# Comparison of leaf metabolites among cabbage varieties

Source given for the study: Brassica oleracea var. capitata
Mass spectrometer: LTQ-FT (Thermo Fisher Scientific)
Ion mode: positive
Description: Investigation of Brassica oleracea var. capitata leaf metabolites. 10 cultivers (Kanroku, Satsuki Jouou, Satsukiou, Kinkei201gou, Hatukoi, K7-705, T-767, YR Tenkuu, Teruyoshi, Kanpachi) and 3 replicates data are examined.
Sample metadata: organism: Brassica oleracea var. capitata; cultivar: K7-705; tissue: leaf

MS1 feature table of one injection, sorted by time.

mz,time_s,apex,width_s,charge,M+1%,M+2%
825.547,3009,1.6e4,69,1,36,-
512.416,3009,1.2e4,10,-,-,-
818.413,3009,1.1e4,35,2,79,-
1102.615,3009,1.0e4,14,-,-,-
704.211,3009,8.2e3,23,-,-,-
377.037,3011,2.1e4,38,-,-,-
829.581,3011,8.0e3,33,-,-,-
1441.035,3013,1.9e4,33,-,-,-
378.018,3013,1.9e4,35,-,-,-
1419.051,3013,1.2e4,21,-,-,-
804.563,3013,6.4e3,15,-,-,-
1114.729,3015,1.1e4,12,-,-,-
1123.794,3015,1.1e4,84,-,-,-
1119.767,3015,1.1e4,83,-,-,-
311.001,3015,8.0e3,17,-,-,-
519.139,3015,6.7e3,27,-,-,-
382.029,3017,3.2e4,21,-,-,-
733.531,3017,2.3e4,23,1,33,-
1464.122,3017,1.5e4,19,1,91,-
1176.198,3017,1.4e4,14,2,110,-
1118.795,3017,1.0e4,106,-,-,-
1107.673,3019,1.2e4,19,-,-,-
1134.748,3019,1.1e4,27,-,-,-
1420.056,3019,1.1e4,12,-,-,-
640.286,3019,9.7e3,12,-,-,-
703.214,3019,9.5e3,41,-,-,-
1061.514,3019,7.9e3,12,-,-,-
657.265,3019,7.1e3,18,-,-,-
1083.618,3019,6.8e3,19,-,-,-
266.233,3021,1.8e4,45,-,-,-
1125.618,3021,1.4e4,14,-,-,-
1442.041,3021,1.3e4,23,-,-,-
1147.759,3021,1.1e4,27,-,-,-
1127.692,3021,7.9e3,46,-,-,-
1017.813,3021,7.1e3,8,-,-,-
1340.840,3023,1.5e4,25,-,-,-
1417.039,3023,1.3e4,19,1,111,-
711.465,3023,7.9e3,18,-,-,-
1064.526,3025,1.1e4,16,-,-,-
782.571,3025,1.0e4,31,-,-,-
1124.508,3025,6.2e3,31,-,-,-
733.503,3027,8.6e3,19,-,-,-
1102.772,3027,7.8e3,39,-,-,-
598.491,3027,7.3e3,34,-,-,-
235.186,3029,1.4e4,29,-,-,-
641.271,3029,1.2e4,52,-,-,-
707.436,3029,1.0e4,43,-,-,-
1140.585,3029,6.8e3,15,-,-,-
1062.509,3031,1.7e4,40,-,-,-
1116.861,3031,1.4e4,62,1,77,-
777.234,3031,1.1e4,14,-,-,-
611.168,3031,1.0e4,31,-,-,-
1124.795,3031,9.0e3,25,-,-,-
702.481,3031,8.5e3,25,-,-,-
768.526,3031,7.2e3,12,-,-,-
308.000,3033,3.8e4,16,-,-,-
1084.492,3033,8.7e3,25,-,-,-
1024.786,3035,1.4e4,53,-,-,-
1102.615,3035,1.2e4,36,-,-,-
768.563,3037,2.3e4,42,1,51,-
589.483,3037,1.6e4,33,-,-,-
941.640,3037,7.5e3,11,-,-,-
1319.770,3038,2.3e4,97,-,-,-
1101.634,3038,2.0e4,163,-,-,-
1114.730,3038,6.7e3,8,-,-,-
919.655,3040,1.5e4,69,-,-,-
1022.770,3040,1.3e4,57,-,-,-
885.554,3040,8.8e3,20,-,-,-
685.496,3040,8.7e3,24,-,-,-
1100.714,3042,3.7e4,171,-,-,-
1317.754,3042,2.5e4,172,-,-,-
380.337,3042,1.3e4,9,-,-,-
1142.661,3042,1.2e4,30,-,-,-
630.192,3042,1.0e4,27,-,-,-
359.754,3042,1.0e4,11,-,-,-
1020.754,3044,1.8e4,40,-,-,-
1122.645,3046,1.2e4,57,-,-,-
740.523,3046,1.0e4,39,-,-,-
539.620,3048,1.6e4,17,-,-,-
691.442,3048,1.3e4,17,-,-,-
810.438,3048,6.0e3,19,-,-,-
726.479,3050,2.2e4,17,1,43,-
1021.768,3050,1.8e4,96,-,-,-
1000.786,3050,1.6e4,22,-,-,-
1146.756,3050,1.5e4,147,-,-,-
336.326,3050,1.4e4,13,-,-,-
311.995,3050,1.0e4,105,-,-,-
1084.518,3050,1.0e4,72,-,-,-
1065.639,3050,8.3e3,24,-,-,-
596.475,3050,6.9e3,13,-,-,-
198.185,3050,6.8e3,28,-,-,-
601.519,3050,6.7e3,24,-,-,-
998.770,3052,2.4e4,72,-,-,-
575.503,3052,2.1e4,49,-,-,-
828.657,3052,1.7e4,44,-,-,-
827.564,3052,1.1e4,38,-,-,-
829.580,3052,9.2e3,22,-,-,-
685.453,3052,8.9e3,61,-,-,-
643.587,3052,8.3e3,20,-,-,-
1294.760,3053,2.1e4,127,-,-,-
